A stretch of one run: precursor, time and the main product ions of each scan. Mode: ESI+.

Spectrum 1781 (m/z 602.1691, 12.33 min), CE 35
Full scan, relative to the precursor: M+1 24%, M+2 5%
strong (>30%): 242.944

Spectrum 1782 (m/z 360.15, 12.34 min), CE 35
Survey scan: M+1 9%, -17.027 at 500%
strong (>30%): 342.923
medium (5-30%): 222.100
weak (<5%): 324.246 325.056

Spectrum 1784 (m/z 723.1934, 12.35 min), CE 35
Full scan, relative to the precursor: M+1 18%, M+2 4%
strong (>30%): 383.369 554.242

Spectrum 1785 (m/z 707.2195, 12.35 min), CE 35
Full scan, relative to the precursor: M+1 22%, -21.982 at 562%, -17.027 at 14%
strong (>30%): 365.228 366.288
weak (<5%): 399.188 648.098

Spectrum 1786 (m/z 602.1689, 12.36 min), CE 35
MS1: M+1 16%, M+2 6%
strong (>30%): 169.421

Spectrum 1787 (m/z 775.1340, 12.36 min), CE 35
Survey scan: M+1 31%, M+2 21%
strong (>30%): 739.152
weak (<5%): 433.096 737.240

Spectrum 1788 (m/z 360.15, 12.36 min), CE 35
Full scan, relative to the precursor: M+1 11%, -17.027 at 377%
strong (>30%): 342.983
medium (5-30%): 324.900 342.319
weak (<5%): 323.055

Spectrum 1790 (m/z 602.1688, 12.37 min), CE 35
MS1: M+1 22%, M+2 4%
strong (>30%): 250.961

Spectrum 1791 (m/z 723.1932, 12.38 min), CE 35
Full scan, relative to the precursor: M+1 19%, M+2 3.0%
strong (>30%): 381.215 383.325 707.175
medium (5-30%): 712.647

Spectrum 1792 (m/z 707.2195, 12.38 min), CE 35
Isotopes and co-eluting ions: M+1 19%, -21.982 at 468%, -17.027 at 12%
strong (>30%): 365.202 366.177

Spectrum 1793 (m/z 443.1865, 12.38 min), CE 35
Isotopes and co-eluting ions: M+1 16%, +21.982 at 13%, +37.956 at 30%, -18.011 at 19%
strong (>30%): 397.160
medium (5-30%): 221.988
weak (<5%): 203.979 280.906 383.203

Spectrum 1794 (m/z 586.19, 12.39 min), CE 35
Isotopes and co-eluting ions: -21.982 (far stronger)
strong (>30%): 347.080 365.331
medium (5-30%): 466.344
weak (<5%): 490.027

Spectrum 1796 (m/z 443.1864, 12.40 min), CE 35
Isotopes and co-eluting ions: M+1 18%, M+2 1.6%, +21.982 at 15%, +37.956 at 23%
strong (>30%): 397.110
medium (5-30%): 204.058 222.046
weak (<5%): 336.742 424.877

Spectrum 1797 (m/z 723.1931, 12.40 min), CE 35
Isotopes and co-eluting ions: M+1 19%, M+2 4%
strong (>30%): 381.066 382.275 383.197
medium (5-30%): 415.026

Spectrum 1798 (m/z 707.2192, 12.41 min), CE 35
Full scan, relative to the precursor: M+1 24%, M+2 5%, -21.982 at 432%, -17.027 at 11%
strong (>30%): 365.198 366.208
medium (5-30%): 225.035 588.173
weak (<5%): 499.935

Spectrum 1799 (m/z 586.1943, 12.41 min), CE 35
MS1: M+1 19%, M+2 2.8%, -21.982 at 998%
strong (>30%): 365.268
weak (<5%): 244.208

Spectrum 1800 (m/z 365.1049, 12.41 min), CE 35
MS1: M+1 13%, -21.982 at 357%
strong (>30%): 305.140 347.193
medium (5-30%): 202.991 245.119
weak (<5%): 185.088 306.057

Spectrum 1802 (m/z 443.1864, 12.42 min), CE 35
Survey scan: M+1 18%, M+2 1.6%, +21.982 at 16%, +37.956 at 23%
strong (>30%): 397.082
medium (5-30%): 204.062 221.953 332.743 424.424
weak (<5%): 344.996

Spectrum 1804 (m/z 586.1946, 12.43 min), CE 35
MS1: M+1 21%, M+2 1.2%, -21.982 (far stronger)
strong (>30%): 365.092
medium (5-30%): 275.928 478.935
weak (<5%): 423.971 450.256 568.033

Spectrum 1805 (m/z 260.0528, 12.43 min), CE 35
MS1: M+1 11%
strong (>30%): 178.897 242.233
medium (5-30%): 104.007 113.995 127.916 224.195
weak (<5%): 105.987

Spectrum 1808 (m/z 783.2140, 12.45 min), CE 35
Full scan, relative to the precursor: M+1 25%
strong (>30%): 365.176 441.169 530.762

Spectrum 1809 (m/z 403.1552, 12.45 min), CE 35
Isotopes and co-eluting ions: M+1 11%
strong (>30%): 342.992
medium (5-30%): 324.916 394.440
weak (<5%): 306.732 385.139

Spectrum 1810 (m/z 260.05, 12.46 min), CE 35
strong (>30%): 103.936 222.143 241.293 242.197
medium (5-30%): 105.135

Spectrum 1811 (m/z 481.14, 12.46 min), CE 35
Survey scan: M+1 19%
strong (>30%): 260.014
medium (5-30%): 204.046 222.193 415.977 435.172
weak (<5%): 379.922

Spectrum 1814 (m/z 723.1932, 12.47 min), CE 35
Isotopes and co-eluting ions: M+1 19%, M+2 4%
strong (>30%): 381.148

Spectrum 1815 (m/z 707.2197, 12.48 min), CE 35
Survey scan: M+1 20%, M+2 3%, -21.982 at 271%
strong (>30%): 365.146

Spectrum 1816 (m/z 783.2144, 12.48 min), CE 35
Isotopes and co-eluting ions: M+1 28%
strong (>30%): 441.087 685.389 727.408 764.211
medium (5-30%): 765.216

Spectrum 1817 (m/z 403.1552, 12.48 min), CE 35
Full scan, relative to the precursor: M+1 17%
strong (>30%): 324.753 342.817
medium (5-30%): 305.175 385.019

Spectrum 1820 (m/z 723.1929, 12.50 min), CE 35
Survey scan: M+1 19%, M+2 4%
strong (>30%): 381.212

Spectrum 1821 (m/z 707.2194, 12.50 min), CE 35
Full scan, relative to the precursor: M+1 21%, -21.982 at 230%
strong (>30%): 365.242

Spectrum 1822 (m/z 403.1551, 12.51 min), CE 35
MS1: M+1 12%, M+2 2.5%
strong (>30%): 342.899
medium (5-30%): 324.817 385.114
weak (<5%): 163.086 301.230

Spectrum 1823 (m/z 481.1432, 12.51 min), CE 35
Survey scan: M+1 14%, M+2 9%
strong (>30%): 260.109
medium (5-30%): 167.998 204.192 223.112 463.221
weak (<5%): 222.171

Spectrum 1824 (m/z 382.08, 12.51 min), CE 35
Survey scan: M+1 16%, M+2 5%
strong (>30%): 271.794 336.000 364.211
medium (5-30%): 363.262

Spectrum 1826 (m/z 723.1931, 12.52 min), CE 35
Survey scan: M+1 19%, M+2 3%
strong (>30%): 381.210

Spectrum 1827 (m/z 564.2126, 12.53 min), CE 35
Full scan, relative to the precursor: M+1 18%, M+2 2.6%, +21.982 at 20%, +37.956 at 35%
strong (>30%): 341.897 343.025 392.719 545.866
medium (5-30%): 204.082 401.936

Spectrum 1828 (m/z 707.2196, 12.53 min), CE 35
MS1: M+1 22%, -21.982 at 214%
strong (>30%): 365.242

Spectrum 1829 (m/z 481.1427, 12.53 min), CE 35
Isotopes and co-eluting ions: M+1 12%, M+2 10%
strong (>30%): 260.206
medium (5-30%): 185.927 204.016 421.091 435.300
weak (<5%): 456.987

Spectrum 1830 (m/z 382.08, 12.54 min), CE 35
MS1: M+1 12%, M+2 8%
strong (>30%): 335.890 363.279 364.103
medium (5-30%): 284.043 321.810 354.428

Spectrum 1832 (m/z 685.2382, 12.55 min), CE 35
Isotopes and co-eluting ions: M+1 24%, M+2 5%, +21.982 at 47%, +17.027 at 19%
strong (>30%): 325.084 343.062 648.935 666.970
medium (5-30%): 216.957 463.127 464.197 487.038 542.282 552.909

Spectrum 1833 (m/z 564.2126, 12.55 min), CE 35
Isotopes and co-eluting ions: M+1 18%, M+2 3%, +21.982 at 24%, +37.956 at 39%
strong (>30%): 221.909 343.243 528.260 546.363
medium (5-30%): 285.015 403.089 432.214

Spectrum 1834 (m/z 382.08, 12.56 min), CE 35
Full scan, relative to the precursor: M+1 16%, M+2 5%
strong (>30%): 336.064
medium (5-30%): 118.632 168.234 363.167

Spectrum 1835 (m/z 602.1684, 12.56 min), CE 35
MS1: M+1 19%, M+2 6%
strong (>30%): 242.788 399.900 483.170
medium (5-30%): 445.254 482.204 585.017 585.951

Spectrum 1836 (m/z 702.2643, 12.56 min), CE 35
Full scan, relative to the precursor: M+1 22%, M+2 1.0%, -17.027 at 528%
strong (>30%): 464.191 481.249 482.118 643.783 667.014 685.380
medium (5-30%): 217.182 381.181

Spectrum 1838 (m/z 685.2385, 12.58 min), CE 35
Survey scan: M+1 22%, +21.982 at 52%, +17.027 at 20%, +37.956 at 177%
strong (>30%): 342.999 464.239 505.084 648.923 666.961
medium (5-30%): 325.091 433.363 486.942 666.133 667.579

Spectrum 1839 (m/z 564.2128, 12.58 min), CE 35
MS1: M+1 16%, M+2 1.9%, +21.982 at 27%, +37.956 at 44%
strong (>30%): 489.888 499.051 507.307 546.013 547.516 556.246 561.730
medium (5-30%): 299.878 459.229 527.941

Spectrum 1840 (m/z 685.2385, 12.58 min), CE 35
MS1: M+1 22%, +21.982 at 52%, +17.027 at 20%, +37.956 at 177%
strong (>30%): 465.177 487.068
medium (5-30%): 326.059 344.241 468.306 587.953 668.017

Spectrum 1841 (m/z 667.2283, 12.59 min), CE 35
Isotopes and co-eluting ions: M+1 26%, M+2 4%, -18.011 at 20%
strong (>30%): 324.667 365.333 504.979 613.279 649.000
medium (5-30%): 342.715 365.974 445.102 487.005 508.697

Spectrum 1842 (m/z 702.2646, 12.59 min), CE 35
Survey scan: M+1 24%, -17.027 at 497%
strong (>30%): 481.128 481.807 666.520

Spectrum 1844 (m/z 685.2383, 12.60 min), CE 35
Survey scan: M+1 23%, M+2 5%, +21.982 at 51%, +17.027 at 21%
strong (>30%): 342.985
medium (5-30%): 306.947 325.224 463.996 486.430 505.081 648.955 666.773 667.507
weak (<5%): 522.934

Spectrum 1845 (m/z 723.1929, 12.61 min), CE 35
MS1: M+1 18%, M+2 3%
strong (>30%): 381.366 382.283
medium (5-30%): 501.847 503.146 553.141 586.414 602.001 626.221 664.163
weak (<5%): 473.743

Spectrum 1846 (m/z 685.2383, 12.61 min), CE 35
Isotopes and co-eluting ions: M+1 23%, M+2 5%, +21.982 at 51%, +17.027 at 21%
strong (>30%): 465.198
medium (5-30%): 381.138 493.458

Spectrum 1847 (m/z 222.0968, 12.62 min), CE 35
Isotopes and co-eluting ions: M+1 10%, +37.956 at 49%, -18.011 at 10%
strong (>30%): 203.970

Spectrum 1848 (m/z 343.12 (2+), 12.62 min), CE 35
strong (>30%): 324.937
medium (5-30%): 162.866 180.745 324.311
weak (<5%): 306.627

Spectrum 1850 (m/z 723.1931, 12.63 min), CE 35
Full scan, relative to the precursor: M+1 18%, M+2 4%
strong (>30%): 381.046 382.215
medium (5-30%): 484.898 564.825 572.388

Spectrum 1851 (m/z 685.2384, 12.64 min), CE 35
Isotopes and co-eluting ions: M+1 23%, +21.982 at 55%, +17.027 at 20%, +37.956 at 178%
strong (>30%): 465.210 667.991
medium (5-30%): 423.226 487.680 566.323 588.173
weak (<5%): 343.932 451.923

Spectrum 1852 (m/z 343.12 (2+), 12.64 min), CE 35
strong (>30%): 324.971
medium (5-30%): 162.826 180.605
weak (<5%): 306.274

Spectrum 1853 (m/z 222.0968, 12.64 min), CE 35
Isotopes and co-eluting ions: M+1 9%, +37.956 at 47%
strong (>30%): 203.962

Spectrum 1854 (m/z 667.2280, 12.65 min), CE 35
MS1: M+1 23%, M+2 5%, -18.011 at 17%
strong (>30%): 342.756 366.223 486.775 504.788 569.240 648.914
medium (5-30%): 226.164 324.247 325.098 613.177

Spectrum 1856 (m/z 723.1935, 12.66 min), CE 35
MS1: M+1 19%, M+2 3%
strong (>30%): 381.104 382.385
medium (5-30%): 339.246
weak (<5%): 603.776

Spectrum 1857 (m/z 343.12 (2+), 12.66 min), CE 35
strong (>30%): 325.044
medium (5-30%): 162.992 180.379 283.137 324.414
weak (<5%): 306.684

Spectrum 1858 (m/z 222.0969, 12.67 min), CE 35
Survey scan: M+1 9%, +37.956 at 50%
strong (>30%): 204.072

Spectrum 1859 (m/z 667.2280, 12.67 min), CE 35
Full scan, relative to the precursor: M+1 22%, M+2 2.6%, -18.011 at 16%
strong (>30%): 324.982 486.831 649.043
medium (5-30%): 343.083 569.114 629.004

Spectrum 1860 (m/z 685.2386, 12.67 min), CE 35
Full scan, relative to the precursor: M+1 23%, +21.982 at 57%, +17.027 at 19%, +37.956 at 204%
strong (>30%): 588.858
medium (5-30%): 669.527

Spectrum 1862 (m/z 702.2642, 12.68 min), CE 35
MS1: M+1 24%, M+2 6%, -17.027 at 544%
strong (>30%): 608.211

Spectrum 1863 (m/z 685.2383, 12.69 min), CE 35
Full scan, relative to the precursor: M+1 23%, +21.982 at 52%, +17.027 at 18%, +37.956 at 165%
strong (>30%): 324.683 343.063 343.759 390.970 470.493 589.083
medium (5-30%): 669.116

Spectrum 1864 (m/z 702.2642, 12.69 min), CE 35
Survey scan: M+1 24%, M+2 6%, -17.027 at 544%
strong (>30%): 547.390

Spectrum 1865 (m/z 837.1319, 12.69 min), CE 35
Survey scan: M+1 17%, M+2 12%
strong (>30%): 494.967 739.044
medium (5-30%): 277.028 408.443 618.993 738.018
weak (<5%): 375.024 379.058 397.103

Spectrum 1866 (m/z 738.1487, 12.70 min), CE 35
strong (>30%): 619.098
medium (5-30%): 397.084 456.185 456.928 498.988 529.066 567.402 577.109 678.684

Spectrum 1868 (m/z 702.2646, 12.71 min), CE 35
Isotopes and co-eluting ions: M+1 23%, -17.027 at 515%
strong (>30%): 360.100 444.114 481.344 534.035 582.206 628.191 666.166
medium (5-30%): 214.794 603.991

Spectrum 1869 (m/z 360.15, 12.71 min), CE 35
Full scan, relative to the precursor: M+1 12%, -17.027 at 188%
strong (>30%): 342.946
medium (5-30%): 288.944 324.753

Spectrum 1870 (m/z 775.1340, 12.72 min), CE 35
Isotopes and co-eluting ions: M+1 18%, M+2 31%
strong (>30%): 739.108

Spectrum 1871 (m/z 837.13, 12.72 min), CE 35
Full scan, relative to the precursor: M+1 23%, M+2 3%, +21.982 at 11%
strong (>30%): 495.121 739.027
medium (5-30%): 277.249 465.971 467.231 619.036
weak (<5%): 477.190

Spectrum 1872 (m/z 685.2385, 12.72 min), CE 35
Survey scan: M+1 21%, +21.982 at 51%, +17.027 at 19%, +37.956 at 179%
strong (>30%): 326.845 342.768 364.210 651.140 668.724
medium (5-30%): 345.392

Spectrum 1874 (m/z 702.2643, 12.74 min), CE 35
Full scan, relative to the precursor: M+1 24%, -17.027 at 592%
strong (>30%): 360.068 379.214 479.168 603.794 642.221 655.927

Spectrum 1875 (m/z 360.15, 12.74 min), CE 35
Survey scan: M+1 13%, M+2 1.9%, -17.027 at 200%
strong (>30%): 342.940
medium (5-30%): 324.679

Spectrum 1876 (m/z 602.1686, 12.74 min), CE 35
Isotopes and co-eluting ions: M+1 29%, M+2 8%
strong (>30%): 584.446
medium (5-30%): 260.318 440.344 469.776

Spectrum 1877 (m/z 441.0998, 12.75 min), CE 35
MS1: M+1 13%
strong (>30%): 342.913 394.990
medium (5-30%): 162.859 324.949 339.207 362.275 365.174 381.202
weak (<5%): 222.192 344.715

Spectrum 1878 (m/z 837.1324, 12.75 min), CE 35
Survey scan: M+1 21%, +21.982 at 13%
strong (>30%): 494.999 739.163
medium (5-30%): 679.055
weak (<5%): 277.047 396.818 618.994 720.884

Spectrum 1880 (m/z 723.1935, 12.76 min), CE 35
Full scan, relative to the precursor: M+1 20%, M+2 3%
strong (>30%): 370.291 381.141 382.278 383.138 533.093 553.360 627.128
medium (5-30%): 453.984 486.306 603.949

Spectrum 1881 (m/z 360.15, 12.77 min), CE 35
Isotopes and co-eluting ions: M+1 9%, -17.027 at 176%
strong (>30%): 342.996
medium (5-30%): 325.103 342.216
weak (<5%): 281.156

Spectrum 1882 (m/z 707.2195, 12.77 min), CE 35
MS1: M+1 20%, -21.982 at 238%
strong (>30%): 365.199 366.303
weak (<5%): 346.860

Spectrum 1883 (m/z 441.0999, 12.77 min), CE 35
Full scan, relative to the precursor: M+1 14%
strong (>30%): 342.917 365.279 381.063 395.098
medium (5-30%): 307.313 320.947 340.985 345.015 362.136 423.302

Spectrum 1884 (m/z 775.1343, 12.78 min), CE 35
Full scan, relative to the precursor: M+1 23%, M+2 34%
strong (>30%): 739.070
weak (<5%): 433.316 679.220 737.415

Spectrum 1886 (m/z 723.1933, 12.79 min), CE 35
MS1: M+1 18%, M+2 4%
strong (>30%): 381.165 382.306 383.234 544.582
medium (5-30%): 596.606 627.162 706.639

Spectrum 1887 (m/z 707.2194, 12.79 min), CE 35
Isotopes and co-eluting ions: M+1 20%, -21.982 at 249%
strong (>30%): 365.206 366.124

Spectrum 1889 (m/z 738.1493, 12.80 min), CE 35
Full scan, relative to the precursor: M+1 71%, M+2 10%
strong (>30%): 456.126
medium (5-30%): 396.099 438.174 557.819 574.871
weak (<5%): 240.068 269.004 379.069 679.378 720.198

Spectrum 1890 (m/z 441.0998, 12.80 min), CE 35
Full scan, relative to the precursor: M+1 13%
strong (>30%): 395.096
medium (5-30%): 162.928 343.390 365.301 422.990 428.320

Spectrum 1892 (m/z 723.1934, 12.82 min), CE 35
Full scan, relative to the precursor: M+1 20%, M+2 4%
strong (>30%): 370.293 381.091 382.283 383.223 401.027 553.239 664.915
medium (5-30%): 608.994 707.578

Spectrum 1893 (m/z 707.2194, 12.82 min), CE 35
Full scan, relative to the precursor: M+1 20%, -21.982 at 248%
strong (>30%): 365.145 366.276
medium (5-30%): 549.776

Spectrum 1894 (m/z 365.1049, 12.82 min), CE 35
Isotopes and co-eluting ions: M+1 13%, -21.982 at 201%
strong (>30%): 305.189 347.140
medium (5-30%): 202.955
weak (<5%): 184.994 245.062

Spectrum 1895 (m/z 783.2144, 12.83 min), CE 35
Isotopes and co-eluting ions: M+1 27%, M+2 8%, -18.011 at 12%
strong (>30%): 365.132 441.024 763.058

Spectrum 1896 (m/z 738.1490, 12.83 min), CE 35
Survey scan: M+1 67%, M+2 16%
strong (>30%): 396.133 456.189 719.950
medium (5-30%): 348.182 507.320 538.236 558.240 619.049 639.618 679.265

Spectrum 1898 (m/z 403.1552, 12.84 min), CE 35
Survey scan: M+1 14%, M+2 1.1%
strong (>30%): 343.081
medium (5-30%): 307.029 318.974 325.048
weak (<5%): 328.880 385.364

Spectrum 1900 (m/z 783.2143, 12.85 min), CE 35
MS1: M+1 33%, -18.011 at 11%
strong (>30%): 441.059 451.636
medium (5-30%): 747.206

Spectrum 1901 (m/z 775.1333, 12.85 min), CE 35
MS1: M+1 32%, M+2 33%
strong (>30%): 739.116
weak (<5%): 736.931

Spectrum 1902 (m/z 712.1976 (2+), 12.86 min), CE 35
strong (>30%): 342.974 541.071 739.047
medium (5-30%): 280.172 370.171 541.968 619.024 666.806 694.202
weak (<5%): 324.964

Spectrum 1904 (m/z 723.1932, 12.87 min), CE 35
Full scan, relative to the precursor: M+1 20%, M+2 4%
strong (>30%): 381.152
medium (5-30%): 564.732

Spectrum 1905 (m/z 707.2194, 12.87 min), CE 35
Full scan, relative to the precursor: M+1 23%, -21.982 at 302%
strong (>30%): 365.174

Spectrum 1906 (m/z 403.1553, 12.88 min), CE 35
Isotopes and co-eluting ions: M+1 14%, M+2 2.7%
strong (>30%): 324.921 342.956
medium (5-30%): 304.694 307.068 385.734 394.463
weak (<5%): 362.255

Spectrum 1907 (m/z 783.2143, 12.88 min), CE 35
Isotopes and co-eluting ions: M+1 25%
strong (>30%): 205.209 440.715
medium (5-30%): 438.990 747.486

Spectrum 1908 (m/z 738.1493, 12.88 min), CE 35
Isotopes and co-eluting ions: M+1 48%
strong (>30%): 456.030
medium (5-30%): 396.147 437.980 528.185 540.049 618.099 619.118 678.984 720.243
weak (<5%): 277.170

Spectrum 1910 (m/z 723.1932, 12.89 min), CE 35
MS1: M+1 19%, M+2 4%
strong (>30%): 381.218
medium (5-30%): 515.110 551.814

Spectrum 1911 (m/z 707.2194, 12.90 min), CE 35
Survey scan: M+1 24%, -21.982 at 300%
strong (>30%): 365.168

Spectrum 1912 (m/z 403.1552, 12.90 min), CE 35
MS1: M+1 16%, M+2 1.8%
strong (>30%): 342.804
medium (5-30%): 216.994 303.270 325.083 386.044
weak (<5%): 247.201

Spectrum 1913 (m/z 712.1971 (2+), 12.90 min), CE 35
strong (>30%): 540.957 739.017
medium (5-30%): 324.764 369.933 619.104
weak (<5%): 342.973 361.173

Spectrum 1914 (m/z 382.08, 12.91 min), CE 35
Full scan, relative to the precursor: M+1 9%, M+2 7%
strong (>30%): 252.970 364.222
medium (5-30%): 291.875 301.055 346.322

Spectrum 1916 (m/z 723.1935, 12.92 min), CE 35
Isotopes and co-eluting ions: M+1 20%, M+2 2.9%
strong (>30%): 381.227
medium (5-30%): 487.873 543.150 670.381
weak (<5%): 704.432

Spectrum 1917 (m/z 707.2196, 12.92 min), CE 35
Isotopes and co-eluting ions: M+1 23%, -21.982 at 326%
strong (>30%): 365.176

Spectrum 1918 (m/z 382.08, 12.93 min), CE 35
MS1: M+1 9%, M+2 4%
strong (>30%): 284.062 364.354

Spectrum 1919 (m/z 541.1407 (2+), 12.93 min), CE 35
strong (>30%): 739.129
medium (5-30%): 324.980 342.992 370.021 619.107 678.802

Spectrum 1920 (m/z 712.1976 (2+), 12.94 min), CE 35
strong (>30%): 541.054 739.133
medium (5-30%): 324.927 343.020 370.273 426.741 676.184 678.486 737.675
weak (<5%): 368.091

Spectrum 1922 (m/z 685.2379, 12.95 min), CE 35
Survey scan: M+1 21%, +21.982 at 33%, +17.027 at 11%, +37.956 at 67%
strong (>30%): 343.014 667.081
medium (5-30%): 307.000 324.927 505.144 649.170
weak (<5%): 354.092 626.284

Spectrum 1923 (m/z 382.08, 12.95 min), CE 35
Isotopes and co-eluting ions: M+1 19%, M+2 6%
strong (>30%): 277.915 292.988 322.230 327.947 345.934 364.118 373.169
medium (5-30%): 284.184 299.934

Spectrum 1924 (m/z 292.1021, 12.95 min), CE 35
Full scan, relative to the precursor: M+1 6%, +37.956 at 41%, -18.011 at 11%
strong (>30%): 274.165

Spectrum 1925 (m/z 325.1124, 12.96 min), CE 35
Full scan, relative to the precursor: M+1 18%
strong (>30%): 268.148 269.215
medium (5-30%): 162.866 212.026 270.732 289.254 307.006
weak (<5%): 213.064

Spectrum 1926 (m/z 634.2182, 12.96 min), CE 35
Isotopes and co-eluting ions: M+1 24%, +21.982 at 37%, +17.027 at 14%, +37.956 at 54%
strong (>30%): 292.080 598.131 613.416 615.994

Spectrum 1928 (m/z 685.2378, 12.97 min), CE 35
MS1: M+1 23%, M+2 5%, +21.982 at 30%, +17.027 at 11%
strong (>30%): 342.978 666.690 667.295
medium (5-30%): 325.157 481.957 486.971 505.131 648.870
weak (<5%): 479.181 631.086

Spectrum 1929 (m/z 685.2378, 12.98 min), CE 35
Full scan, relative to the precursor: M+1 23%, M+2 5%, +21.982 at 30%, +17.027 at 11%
strong (>30%): 514.623 566.019 596.318 668.041
medium (5-30%): 325.909 403.714 486.652 505.854 626.435 649.935

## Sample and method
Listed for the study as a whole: food metagenome, blank sample
Instrument: LTQ-FT (Thermo Fisher Scientific)
Sample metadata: food: Liquid milk; organism: food metagenome
Data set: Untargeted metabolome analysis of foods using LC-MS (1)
